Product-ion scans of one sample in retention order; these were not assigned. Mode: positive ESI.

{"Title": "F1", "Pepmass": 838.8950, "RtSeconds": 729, "peaks": [[158.9641,26],[173.0788,81],[174.0832,24],[226.9516,100],[228.9518,16],[362.9305,40],[430.9152,31],[566.8893,51],[634.8699,29],[702.8674,35]]}

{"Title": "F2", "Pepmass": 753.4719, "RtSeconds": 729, "peaks": [[226.9521,7],[685.4357,100],[686.4393,65],[687.4440,24],[709.3799,43],[710.3860,26],[711.3768,54],[712.3810,14],[750.4081,5],[751.5186,15]]}

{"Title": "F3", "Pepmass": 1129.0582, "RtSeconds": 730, "peaks": [[362.9259,4],[466.5337,100],[467.5374,35],[468.5406,6],[566.8992,5],[685.4235,5]]}

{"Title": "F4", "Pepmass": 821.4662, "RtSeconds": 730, "peaks": [[156.0852,5],[161.1066,9],[162.1280,9],[226.9516,7],[234.9273,6],[684.3821,6],[685.4343,100],[685.5382,5],[686.4431,37],[688.4405,12]]}

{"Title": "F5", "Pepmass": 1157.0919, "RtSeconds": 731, "peaks": [[226.9535,22],[354.1035,6],[362.9210,6],[401.9568,6],[430.9109,8],[494.5657,100],[495.5708,56],[496.5688,10],[498.9008,9],[685.4295,8]]}

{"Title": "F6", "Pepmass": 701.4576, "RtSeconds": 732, "peaks": [[158.9640,32],[226.9519,78],[362.9267,18],[430.9149,100],[498.8972,23],[565.4781,33],[566.4761,21],[566.8907,21],[698.4878,19],[698.9888,21]]}

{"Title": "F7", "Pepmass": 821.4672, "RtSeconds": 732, "peaks": [[163.1263,10],[226.9489,9],[336.9275,6],[404.2136,7],[663.4713,7],[685.4351,100],[686.4384,37],[687.4465,32],[751.5372,10],[752.5352,7]]}

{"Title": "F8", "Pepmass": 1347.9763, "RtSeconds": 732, "peaks": [[158.9666,6],[430.9176,6],[685.4327,100],[686.4378,56],[687.4459,10],[688.4287,7],[717.5908,6],[802.7932,8],[974.7996,7],[1298.7111,7]]}

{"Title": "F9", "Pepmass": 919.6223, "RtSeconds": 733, "peaks": [[226.9548,42],[257.1022,26],[261.1273,24],[504.2436,33],[531.2413,28],[591.2587,100],[659.2818,29],[660.2908,23],[678.2990,34],[685.4297,23]]}

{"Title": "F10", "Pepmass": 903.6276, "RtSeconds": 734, "peaks": [[158.9659,43],[226.9513,100],[430.9123,29],[498.9102,16],[565.2723,15],[634.8715,32],[702.8555,26],[770.8607,28],[825.5288,16],[885.5717,16]]}

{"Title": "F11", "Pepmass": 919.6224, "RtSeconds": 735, "peaks": [[226.9517,26],[257.0991,23],[430.9162,21],[591.2588,100],[592.2632,41],[593.2680,21],[659.2842,19],[660.2957,19],[677.2921,33],[685.4385,28]]}

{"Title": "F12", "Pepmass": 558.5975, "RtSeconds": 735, "peaks": [[89.8786,54],[167.1476,41],[194.0796,48],[352.8947,54],[425.1407,44],[519.4235,44],[521.5889,40],[524.3420,42],[554.8833,43],[556.4714,100]]}

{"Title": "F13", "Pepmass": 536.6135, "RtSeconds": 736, "peaks": [[265.9627,58],[281.0514,91],[283.0598,56],[284.2964,100],[397.1193,58],[492.5584,61],[518.4955,85],[533.8432,59],[534.4876,64],[534.5634,59]]}

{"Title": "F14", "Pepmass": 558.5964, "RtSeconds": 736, "peaks": [[91.0652,47],[216.9225,34],[226.9476,76],[277.1752,37],[423.2222,34],[554.8452,41],[554.8780,49],[555.3937,43],[556.4653,100],[556.6136,37]]}

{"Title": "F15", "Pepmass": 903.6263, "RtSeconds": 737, "peaks": [[226.9507,96],[430.9104,50],[460.2258,44],[519.2365,52],[520.2491,100],[521.2506,64],[606.2818,41],[607.2874,44],[634.8787,42],[770.8499,47]]}

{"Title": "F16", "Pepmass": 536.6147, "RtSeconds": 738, "peaks": [[158.9624,90],[270.3143,83],[281.0518,67],[282.3142,65],[284.2959,75],[362.9235,71],[492.5570,65],[533.5789,96],[534.4749,95],[534.5612,100]]}

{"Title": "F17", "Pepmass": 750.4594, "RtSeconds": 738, "peaks": [[226.9503,23],[311.9330,16],[685.4375,13],[709.3779,100],[710.3809,65],[711.3807,45],[712.3774,26],[746.8508,36],[747.8451,42],[748.8549,50]]}

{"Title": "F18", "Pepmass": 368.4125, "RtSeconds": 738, "peaks": [[91.9391,100],[116.1055,69],[144.1360,73],[277.2882,81],[301.0575,73],[301.1646,69],[301.2336,87]]}

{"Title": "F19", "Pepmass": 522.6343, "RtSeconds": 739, "peaks": [[270.3149,68],[271.3201,42],[480.5112,54],[520.5807,100]]}

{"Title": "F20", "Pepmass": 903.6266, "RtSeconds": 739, "peaks": [[226.9503,98],[362.9247,29],[460.2259,37],[461.2266,33],[519.2348,45],[520.2473,100],[521.2486,51],[548.2781,43],[606.2811,48],[607.2844,32]]}

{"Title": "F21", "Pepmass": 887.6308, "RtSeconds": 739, "peaks": [[226.9514,22],[531.2338,25],[549.2488,24],[591.2610,54],[592.2611,26],[608.2578,38],[609.2684,100],[610.2725,69],[611.2796,16],[661.4630,30]]}

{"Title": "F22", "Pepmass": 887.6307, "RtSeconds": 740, "peaks": [[226.9494,29],[377.1587,19],[531.2405,18],[549.2526,35],[591.2600,40],[608.2605,50],[609.2703,100],[610.2703,80],[661.4645,18],[769.5496,18]]}

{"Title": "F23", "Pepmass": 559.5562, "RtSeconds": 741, "peaks": [[158.9614,100],[235.1312,64],[264.2841,60],[289.9205,71],[334.2734,63],[357.8986,62],[460.4523,63],[472.3774,60],[538.5145,77],[557.4530,85]]}

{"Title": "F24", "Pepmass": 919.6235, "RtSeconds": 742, "peaks": [[158.9650,61],[226.9537,67],[243.9416,61],[362.9361,42],[531.2335,72],[563.2620,46],[591.2587,100],[660.2886,50],[677.2946,68],[916.8094,54]]}

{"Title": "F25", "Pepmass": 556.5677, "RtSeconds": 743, "peaks": [[167.1062,46],[226.9517,48],[297.2025,47],[302.2320,48],[420.8773,45],[509.5474,56],[553.3787,70],[553.8870,100],[554.3849,85],[554.8779,55]]}

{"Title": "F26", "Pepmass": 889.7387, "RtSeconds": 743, "peaks": [[226.9519,18],[536.2448,11],[549.2452,20],[591.2556,25],[608.2629,13],[609.2700,57],[610.2725,23],[661.4630,12],[769.5576,12],[887.5666,100]]}

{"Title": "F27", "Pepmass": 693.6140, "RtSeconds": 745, "peaks": [[146.1206,18],[218.9224,25],[226.9533,39],[289.9034,18],[558.4868,100],[559.4932,31],[689.7733,16],[691.0072,18],[691.4604,27],[691.5625,29]]}

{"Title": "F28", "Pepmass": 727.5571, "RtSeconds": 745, "peaks": [[158.9638,5],[226.9492,5],[685.4375,100],[686.4415,46],[686.9385,4],[687.4426,11],[688.4493,5]]}

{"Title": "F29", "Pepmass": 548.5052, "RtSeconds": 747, "peaks": [[247.0688,17],[252.2312,23],[270.2422,100],[271.2494,24],[281.2983,18],[298.2727,57],[326.3018,59],[327.3092,17],[352.8269,17],[546.4943,56]]}

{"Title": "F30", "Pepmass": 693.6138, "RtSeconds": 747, "peaks": [[197.1295,16],[226.9531,39],[311.3020,23],[422.8809,16],[558.4838,100],[559.4852,37],[658.3979,17],[690.7808,20],[691.4595,24],[691.7902,20]]}

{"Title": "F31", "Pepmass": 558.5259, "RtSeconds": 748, "peaks": [[68.9468,46],[158.9663,48],[216.9231,65],[308.3056,48],[352.9033,100],[362.9211,46],[518.4933,46],[555.3411,46],[556.5366,58],[556.6321,46]]}

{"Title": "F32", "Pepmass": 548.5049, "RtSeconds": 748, "peaks": [[270.2444,61],[271.2460,30],[298.2777,59],[326.3072,100],[327.3075,44],[354.3346,31],[545.3571,29],[545.5583,29],[546.3633,37],[546.4840,28]]}

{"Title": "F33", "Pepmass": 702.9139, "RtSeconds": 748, "peaks": [[158.9640,49],[226.9507,100],[362.9261,31],[430.9143,75],[498.9031,17],[566.8883,20],[699.4846,13],[699.5567,13],[700.4742,11],[701.3946,12]]}

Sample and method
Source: Cyanobacteria
Acquired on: maXis
Preparation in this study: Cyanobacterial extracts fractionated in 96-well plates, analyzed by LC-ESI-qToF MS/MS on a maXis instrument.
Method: LC-ESI-qToF MS/MS, maXis
Title: Cyanobacteria
Repository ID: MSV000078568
